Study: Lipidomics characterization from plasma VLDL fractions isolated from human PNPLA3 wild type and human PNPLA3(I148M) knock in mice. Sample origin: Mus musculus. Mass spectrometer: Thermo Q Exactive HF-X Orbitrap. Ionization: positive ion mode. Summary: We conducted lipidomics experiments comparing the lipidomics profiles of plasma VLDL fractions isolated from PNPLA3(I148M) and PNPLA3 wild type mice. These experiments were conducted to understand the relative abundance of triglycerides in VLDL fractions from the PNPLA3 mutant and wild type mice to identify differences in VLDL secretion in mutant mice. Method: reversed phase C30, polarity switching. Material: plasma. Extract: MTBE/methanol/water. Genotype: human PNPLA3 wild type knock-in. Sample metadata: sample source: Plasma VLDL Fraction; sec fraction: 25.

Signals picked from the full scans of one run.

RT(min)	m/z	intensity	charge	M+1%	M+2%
2.22	501.463	4.4e5	1	33	-
2.24	332.331	4.5e5	1	26	-
2.25	353.936	7.4e5	-	-	-
2.25	343.368	1.8e5	-	-	-
2.27	494.324	6.3e5	1	30	-
2.28	527.296	1.4e5	-	-	-
2.30	269.209	2.1e5	-	-	-
2.33	403.233	4.3e5	1	21	-
2.33	596.335	2.9e5	1	31	-
2.34	425.214	3.9e5	1	22	-
2.34	325.357	2.1e5	1	29	-
2.39	526.293	5.1e5	-	-	-
2.39	355.934	3.3e5	-	-	-
2.42	369.384	1.8e5	1	24	-
2.43	554.288	2.4e5	1	27	-
2.46	214.217	7.1e5	-	-	-
2.46	572.335	4.2e5	1	31	-
2.48	329.210	1.6e5	-	-	-
2.49	445.436	4.5e5	1	31	-
2.52	502.293	2.8e5	1	39	-
2.52	542.322	1.6e5	-	-	-
2.54	429.405	1.5e5	-	-	-
2.57	482.324	4.0e5	1	28	-
2.57	530.288	1.5e5	-	-	-
2.69	293.247	3.5e5	1	25	-
2.69	315.229	2.5e5	-	-	-
2.74	266.284	2.1e5	-	-	-
2.75	275.237	1.4e5	-	-	-
2.78	228.232	2.7e5	-	-	-
2.86	284.331	3.1e5	1	23	-
2.87	546.356	5.9e5	1	37	7
2.93	503.478	4.1e5	1	31	-
2.93	400.342	4.0e5	1	27	-
2.93	480.158	1.6e5	-	-	-
2.98	286.310	3.9e5	1	17	-
3.00	619.444	2.2e5	1	37	-
3.12	600.469	5.3e5	-	-	-
3.12	311.255	2.3e5	-	-	-
3.14	415.426	7.5e5	1	29	-
3.15	426.357	7.0e5	1	29	-
3.15	556.442	6.3e5	-	-	-
3.15	513.420	2.1e5	-	-	-
3.17	242.284	2.9e5	-	-	-
3.18	478.330	1.6e5	-	-	-
3.18	485.468	1.4e5	-	-	-
3.20	312.326	3.3e5	1	24	-
3.26	487.352	3.6e5	1	22	-
3.32	454.293	3.8e5	1	26	-
3.34	256.087	1.5e5	-	-	-
3.35	551.381	7.5e5	1	35	-
3.37	469.314	3.9e5	1	28	-
3.37	652.418	2.6e5	1	46	-
3.38	268.300	4.9e5	1	23	-
3.38	676.500	1.5e5	1	42	-
3.45	594.377	3.3e5	-	-	-
3.45	632.474	2.5e5	1	40	-
3.48	588.447	5.1e5	1	35	-
3.48	297.240	2.0e5	-	-	-
3.52	486.346	1.7e5	-	-	-
3.55	480.309	1.4e5	-	-	-
3.57	415.426	6.2e5	1	28	-
3.57	425.287	3.0e5	1	27	-
3.57	420.332	2.5e5	1	24	-
3.61	684.445	6.2e5	1	37	9
3.61	620.392	1.5e5	1	45	-
3.63	439.341	2.6e5	1	22	-
3.66	461.324	1.4e5	-	-	-
3.67	654.332	7.6e5	1	37	9
3.67	637.306	2.9e5	1	45	-
3.70	417.297	4.0e5	1	27	-
3.70	548.371	2.3e5	1	41	-
3.87	482.361	4.4e5	1	31	-
3.96	580.361	1.9e5	1	36	-
4.06	508.377	2.6e5	1	39	-
4.15	666.435	3.0e5	1	36	-
4.21	300.290	2.4e5	-	-	-
4.22	407.256	1.5e5	-	-	-
4.25	312.362	5.7e5	1	25	-
4.25	299.258	1.5e5	-	-	-
4.34	559.132	1.7e5	1	46	29
4.36	554.176	5.9e5	1	46	29
4.36	371.101	3.5e5	1	30	23
4.39	368.425	1.7e5	1	28	-
4.45	698.461	1.4e5	1	42	-
4.48	314.342	3.2e5	1	23	-
4.51	428.373	1.5e5	-	-	-
4.63	672.526	5.0e5	1	36	-
4.73	628.500	5.8e5	-	-	-
4.77	584.474	7.0e5	1	34	8
4.77	270.315	2.0e5	-	-	-
4.86	354.300	7.4e5	1	21	-
4.98	524.409	2.5e5	-	-	-
4.98	354.337	2.1e5	-	-	-
5.03	325.271	3.0e5	-	-	-
5.04	452.395	6.6e5	1	29	-
5.06	550.387	6.1e5	1	35	-
5.12	391.342	1.5e5	-	-	-
5.15	408.369	4.9e5	-	-	-
5.16	482.325	4.5e5	1	31	-
5.21	364.342	2.8e5	1	20	-
5.27	622.408	2.2e5	-	-	-
5.59	538.387	1.6e5	-	-	-
5.64	226.180	7.3e5	-	-	-
5.64	431.384	2.9e5	1	24	-
5.64	209.154	2.9e5	-	-	-
5.64	270.243	2.0e5	-	-	-
5.65	430.364	3.1e5	1	25	-
5.94	554.463	1.6e5	-	-	-
5.97	510.392	1.6e5	-	-	-
5.97	690.471	1.4e5	-	-	-
6.04	510.437	1.6e5	1	33	-
6.05	520.421	1.5e5	-	-	-
6.05	367.282	1.4e5	-	-	-
6.07	538.387	6.7e5	1	30	-
6.08	371.101	1.6e5	-	-	-
6.11	633.151	2.3e5	1	52	34
6.13	339.287	5.6e5	1	22	-
6.13	317.305	1.6e5	-	-	-
6.14	466.411	1.7e5	1	38	-
6.23	244.191	6.3e5	1	14	-
6.23	229.199	2.5e5	-	-	-
6.23	271.227	1.9e5	-	-	-
6.25	422.384	1.6e5	-	-	-
6.37	328.321	3.1e5	1	24	-
6.53	406.329	4.0e5	-	-	-
6.54	223.070	2.6e5	-	-	-
6.57	277.069	1.5e5	-	-	-
6.60	790.590	2.5e5	1	49	-
6.60	760.578	2.2e5	1	43	-
6.62	310.310	1.7e5	-	-	-
6.66	350.266	2.2e5	-	-	-
6.66	776.573	1.6e5	-	-	-
6.68	703.541	3.2e5	1	26	-
6.68	747.567	1.8e5	-	-	-
6.68	717.556	1.5e5	-	-	-
6.69	527.435	4.3e5	-	-	-
6.69	336.311	3.2e5	-	-	-
6.71	601.472	2.1e5	-	-	-
6.71	557.446	2.1e5	-	-	-
6.72	678.471	6.9e5	1	40	14
6.72	732.547	2.9e5	-	-	-
6.77	716.552	3.2e5	-	-	-
6.77	384.347	3.1e5	-	-	-
6.78	688.521	3.5e5	-	-	-
6.81	834.615	1.4e5	-	-	-
6.83	429.240	1.7e5	-	-	-
6.84	454.293	3.7e5	1	33	-
6.84	436.342	2.1e5	1	41	-
6.84	479.349	1.7e5	1	40	-
6.84	689.525	1.5e5	-	-	-
6.87	644.495	4.5e5	-	-	-
6.88	336.326	2.2e5	-	-	-
6.90	717.613	1.9e5	-	-	-
6.93	645.498	1.8e5	-	-	-
6.93	538.146	1.5e5	-	-	-
6.96	371.316	4.7e5	1	30	-
6.96	388.342	3.1e5	-	-	-
7.02	319.284	1.7e5	-	-	-
7.03	541.451	2.9e5	-	-	-
7.05	552.403	7.8e5	1	32	-
7.05	363.310	1.7e5	-	-	-
7.11	483.409	4.4e5	-	-	-
7.11	760.667	2.5e5	-	-	-
7.11	351.330	1.6e5	-	-	-
7.12	615.488	4.0e5	-	-	-
7.12	409.372	1.4e5	-	-	-
7.18	420.368	1.6e5	-	-	-
7.20	759.673	1.7e5	-	-	-
7.21	746.678	4.7e5	1	59	-
7.23	726.611	1.8e5	-	-	-
7.24	450.415	2.7e5	-	-	-
7.24	433.389	1.4e5	-	-	-
7.29	790.687	5.9e5	1	29	-
7.29	665.597	3.1e5	-	-	-
7.29	629.503	2.3e5	-	-	-
7.29	407.334	1.5e5	-	-	-
7.30	721.586	7.3e5	1	53	-
7.30	745.657	5.8e5	-	-	-
7.32	679.636	3.0e5	-	-	-
7.32	408.332	1.4e5	-	-	-
7.33	719.650	4.7e5	-	-	-
7.33	683.609	3.8e5	1	50	25
7.33	875.757	1.5e5	-	-	-
7.34	739.574	4.2e5	1	51	-
7.36	666.602	1.9e5	-	-	-
7.37	705.639	4.8e5	-	-	-
7.37	769.714	1.8e5	-	-	-
7.37	353.303	1.7e5	-	-	-
7.37	680.639	1.5e5	-	-	-
7.40	707.169	4.1e5	1	63	44
7.40	374.303	1.7e5	-	-	-
7.40	723.143	1.5e5	-	-	-
7.43	725.688	2.5e5	1	46	-
7.45	226.951	2.5e5	-	-	-
7.45	356.909	1.6e5	-	-	-
7.58	716.631	1.6e5	-	-	-
7.59	761.694	1.9e5	-	-	-
7.59	760.696	1.5e5	-	-	-
7.61	220.935	1.5e5	-	-	-
7.67	312.326	5.1e5	1	27	-
